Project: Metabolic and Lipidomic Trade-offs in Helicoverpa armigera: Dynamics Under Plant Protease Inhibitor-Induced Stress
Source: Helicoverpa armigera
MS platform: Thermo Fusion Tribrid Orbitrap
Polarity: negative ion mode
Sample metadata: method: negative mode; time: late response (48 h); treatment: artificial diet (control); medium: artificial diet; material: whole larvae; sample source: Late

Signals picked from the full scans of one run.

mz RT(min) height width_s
597.1857 0.58 8.4e4 8
341.1095 0.58 7.4e4 10
371.1200 0.58 5.6e4 8
256.0943 0.58 4.8e4 6
633.3273 0.58 4.4e4 8
284.1258 0.58 4.3e4 12
257.0785 0.58 3.8e4 8
278.1251 0.58 3.3e4 10
290.0887 0.58 3.3e4 10
233.0783 0.58 3.3e4 10
354.1315 0.58 3.2e4 6
395.1570 0.58 3.1e4 6
537.1477 0.58 3.1e4 6
272.1258 0.58 3.1e4 6
314.1365 0.58 3.0e4 6
333.1310 0.58 3.0e4 10
286.1414 0.58 2.9e4 6
341.1471 0.58 2.8e4 10
282.1099 0.58 2.4e4 6
462.2105 0.58 2.3e4 6
282.0849 0.61 9.1e4 10
359.0846 0.61 8.3e4 11
377.1362 0.61 7.9e4 11
491.1420 0.61 7.6e4 12
277.1199 0.61 7.5e4 12
388.0719 0.61 7.3e4 5
299.0778 0.61 6.8e4 10
347.1469 0.61 6.3e4 10
335.1466 0.61 6.3e4 10
444.1248 0.61 5.8e4 9
526.2801 0.61 5.6e4 10
288.0843 0.61 4.9e4 10
475.1466 0.61 4.9e4 10
407.1934 0.61 4.6e4 14
446.2155 0.61 4.5e4 10
339.1676 0.61 4.5e4 15
349.1250 0.61 4.2e4 7
326.1363 0.61 4.2e4 8
326.1252 0.61 4.2e4 14
385.1406 0.61 4.0e4 9
402.1652 0.61 3.9e4 7
460.1475 0.61 3.8e4 7
501.1954 0.61 3.8e4 12
258.1465 0.61 3.7e4 10
341.1837 0.61 3.4e4 8
551.2850 0.61 3.3e4 8
469.1185 0.61 3.2e4 7
512.2705 0.61 3.0e4 14
345.0833 0.61 2.9e4 8
328.1522 0.61 2.8e4 8
453.2003 0.61 2.8e4 12
363.1774 0.61 2.6e4 8
274.1304 0.61 2.5e4 9
323.0293 0.61 2.5e4 6
433.1725 0.61 2.0e4 9
349.1619 0.64 9.5e4 12
275.1043 0.64 9.3e4 13
361.1608 0.64 9.0e4 11
399.0974 0.64 9.0e4 7
267.1469 0.64 7.1e4 9
620.1923 0.64 6.9e4 5
284.1622 0.64 6.5e4 9
314.1729 0.64 6.3e4 11
413.0497 0.64 6.1e4 7
389.1323 0.64 5.8e4 9
277.0551 0.64 5.7e4 8
268.1045 0.64 5.7e4 9
312.0957 0.64 5.6e4 11
605.1147 0.64 5.1e4 9
433.0320 0.64 5.1e4 7
270.1466 0.64 5.0e4 11
471.0771 0.64 4.8e4 7
297.1462 0.64 4.8e4 7
353.1836 0.64 4.7e4 15
356.1843 0.64 4.6e4 13
297.1198 0.64 4.6e4 9
400.1128 0.64 4.5e4 11
280.1044 0.64 4.4e4 11
294.0837 0.64 4.4e4 10
450.2367 0.64 4.3e4 13
220.0831 0.64 4.2e4 7
458.2159 0.64 4.0e4 9
286.1779 0.64 3.9e4 7
255.0894 0.64 3.9e4 11
376.1019 0.64 3.9e4 7
333.1676 0.64 3.6e4 7
324.1572 0.64 3.5e4 11
494.1688 0.64 3.5e4 7
300.1572 0.64 3.4e4 11
355.1638 0.64 3.4e4 10
391.1366 0.64 3.3e4 9
313.1140 0.64 3.3e4 8
312.1573 0.64 3.2e4 9
293.1150 0.64 3.2e4 11
342.1197 0.64 3.1e4 10
328.1886 0.64 3.1e4 13
298.1415 0.64 3.0e4 9
455.2777 0.64 3.0e4 15
391.2092 0.64 3.0e4 9
452.2430 0.64 2.9e4 13
